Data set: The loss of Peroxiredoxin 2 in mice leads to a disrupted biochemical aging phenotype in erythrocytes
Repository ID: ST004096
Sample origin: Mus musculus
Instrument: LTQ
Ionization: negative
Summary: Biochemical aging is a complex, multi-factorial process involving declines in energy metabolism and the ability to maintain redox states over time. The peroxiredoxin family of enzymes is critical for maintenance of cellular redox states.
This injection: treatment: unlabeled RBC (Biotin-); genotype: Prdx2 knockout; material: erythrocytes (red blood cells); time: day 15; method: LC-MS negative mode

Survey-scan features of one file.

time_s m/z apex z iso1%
47 702.0 4.8e3 - -
47 191.3 3.2e3 - -
47 299.2 2.0e3 - -
47 351.0 1.9e3 - -
47 218.2 1.8e3 - -
47 225.9 1.5e4 - -
47 448.8 1.3e4 - -
47 114.2 7.4e3 - -
47 386.0 2.1e3 - -
47 302.1 2.0e3 - -
47 537.2 1.5e3 - -
47 192.0 4.5e3 - -
47 502.3 2.1e3 - -
48 253.1 9.3e3 - -
48 207.2 8.5e3 - -
48 196.1 3.9e3 - -
48 291.1 1.8e3 - -
48 252.5 1.6e3 - -
48 206.2 1.5e3 - -
49 260.1 3.0e3 - -
49 502.6 1.4e3 - -
49 457.0 2.2e3 - -
49 327.2 1.8e3 - -
49 392.5 1.5e3 - -
49 204.1 1.4e3 - -
49 363.2 1.4e3 - -
50 175.1 8.6e3 - -
50 312.0 2.6e3 - -
50 298.9 1.4e3 - -
50 273.8 4.3e3 - -
51 120.3 4.0e3 - -
51 246.1 2.8e3 - -
52 524.2 1.4e3 - -
53 643.1 3.0e3 1 49
53 320.9 1.9e3 - -
53 288.1 6.1e3 1 24
54 330.3 1.4e3 - -
54 144.3 5.5e3 - -
55 543.8 3.4e3 1 46
55 205.0 1.7e3 - -
55 536.2 1.5e3 1 53
55 267.3 1.4e3 - -
56 482.3 2.0e3 - -
56 116.2 5.8e3 - -
56 270.4 1.4e3 - -
57 263.2 5.2e3 - -
57 247.9 5.7e3 - -
57 224.1 3.4e3 - -
57 202.0 2.2e3 - -
57 347.9 1.5e3 - -
57 466.7 1.3e3 - -
57 296.2 1.6e3 - -
57 330.6 1.4e3 - -
57 244.3 1.3e3 - -
59 262.9 1.3e3 - -
60 189.0 6.1e3 - -
60 316.9 1.9e3 - -
61 245.0 6.5e3 1 25
61 160.3 5.0e3 - -
62 320.2 3.2e3 1 34
62 200.2 3.3e3 - -
63 373.3 1.4e3 - -
63 224.1 5.2e3 - -
63 434.1 2.7e3 - -
63 260.9 2.6e3 - -
64 316.4 1.6e3 - -
65 239.0 2.5e3 - -
66 201.1 3.8e3 - -
66 251.0 3.6e3 - -
67 167.1 6.7e3 - -
67 514.6 1.5e3 - -
67 302.2 5.2e3 - -
67 196.2 5.2e3 - -
67 423.0 2.8e3 - -
67 631.0 2.3e3 - -
67 514.9 1.8e3 - -
67 356.9 1.7e3 - -
67 337.3 1.4e3 - -
67 148.2 9.5e3 - -
67 212.2 4.1e3 - -
67 338.1 3.9e3 1 35
67 325.1 3.2e3 - -
67 341.1 2.9e3 - -
67 300.2 1.4e3 - -
68 202.2 1.7e3 - -
68 259.0 1.6e3 - -
68 245.2 1.3e3 - -
68 249.1 1.4e3 - -
70 191.1 1.5e3 - -
70 381.0 1.4e3 1 39
71 160.3 3.1e3 - -
71 261.0 1.7e3 - -
72 330.3 1.5e3 - -
73 271.1 3.0e3 - -
73 235.0 2.3e3 - -
73 293.2 1.7e3 - -
74 518.4 1.3e3 - -
75 180.1 4.3e3 - -
75 566.1 2.0e3 1 43
75 447.1 1.6e3 - -
75 372.1 1.4e3 - -
75 265.2 1.4e3 - -
76 242.1 7.5e3 - -
76 236.1 4.3e3 - -
76 532.9 2.2e3 - -
76 326.1 2.0e3 - -
76 328.8 1.5e3 - -
76 237.1 1.4e3 - -
77 229.8 1.3e4 - -
77 359.1 1.4e3 - -
77 748.2 2.6e3 - -
77 355.1 2.1e3 - -
77 252.1 1.8e3 - -
77 268.0 1.4e3 - -
78 396.8 2.6e3 1 22
78 696.4 2.2e3 1 29
79 683.9 2.1e3 - -
79 664.9 1.8e3 - -
79 350.1 3.2e3 - -
79 682.1 2.2e3 - -
79 510.2 1.8e3 - -
80 330.3 1.5e3 - -
80 274.2 1.2e4 1 17
80 224.2 4.8e3 - -
81 329.1 1.5e3 - -
82 304.7 6.0e3 - -
82 279.1 6.0e3 - -
82 286.7 2.9e3 1 31
82 486.9 2.6e3 1 32
82 306.0 2.6e3 - -
82 309.3 1.9e3 - -
82 342.8 1.9e3 - -
82 285.4 1.8e3 - -
82 303.3 1.3e3 - -
82 289.0 6.2e3 1 16
82 466.0 5.9e3 1 21
82 277.8 5.8e3 - -
82 286.2 2.0e3 - -
82 375.1 1.4e3 - -
82 302.1 1.3e3 - -
83 222.9 7.1e3 - -
84 437.0 3.5e3 1 21
84 670.1 2.7e3 1 20
84 346.1 2.4e3 1 22
84 202.4 1.9e3 - -
84 156.2 1.4e3 - -
84 266.9 6.2e3 - -
84 233.1 2.9e3 1 20
84 376.2 2.5e3 1 32
84 222.3 1.9e3 - -
84 327.2 1.9e3 - -
84 237.1 1.5e3 - -
84 459.1 1.4e3 - -
85 178.3 7.4e3 - -
85 194.1 5.2e3 - -
85 402.3 4.3e3 1 30
85 130.2 1.3e4 - -
85 333.8 1.6e3 - -
85 425.1 1.4e3 - -
86 270.1 2.8e3 - -
86 300.6 1.8e3 - -
86 377.0 1.2e4 1 27
86 207.1 3.7e3 - -
87 216.2 1.5e3 - -
88 160.3 2.0e3 - -
88 261.0 1.9e3 - -
88 259.1 1.9e3 - -
89 244.2 1.7e3 - -
89 316.7 1.7e3 - -
90 480.1 5.7e3 1 31
90 156.3 2.4e3 - -
90 267.1 5.9e3 1 25
90 316.0 2.4e3 - -
90 548.1 1.6e3 - -
91 228.0 6.7e3 - -
91 302.2 3.2e3 1 34
91 378.1 1.4e3 - -
92 363.1 5.5e3 - -
92 242.2 2.8e3 - -
92 376.2 1.4e3 - -
92 355.1 3.1e3 - -
92 237.2 2.7e3 - -
92 373.0 1.6e3 - -
92 240.1 1.6e3 - -
92 300.3 1.4e3 - -
93 259.1 6.8e3 1 19
93 707.1 2.9e3 1 36
93 222.1 1.7e3 - -
93 239.1 1.5e3 - -
93 353.2 2.5e3 - -
94 299.2 1.4e3 - -
96 236.1 4.2e3 - -
96 110.3 1.6e3 - -
96 372.6 1.4e3 - -
97 420.2 2.3e3 1 29
98 294.9 1.7e3 - -
99 183.0 1.3e4 - -
100 190.1 3.5e3 - -
100 244.8 3.1e3 - -
100 398.2 2.3e3 1 40
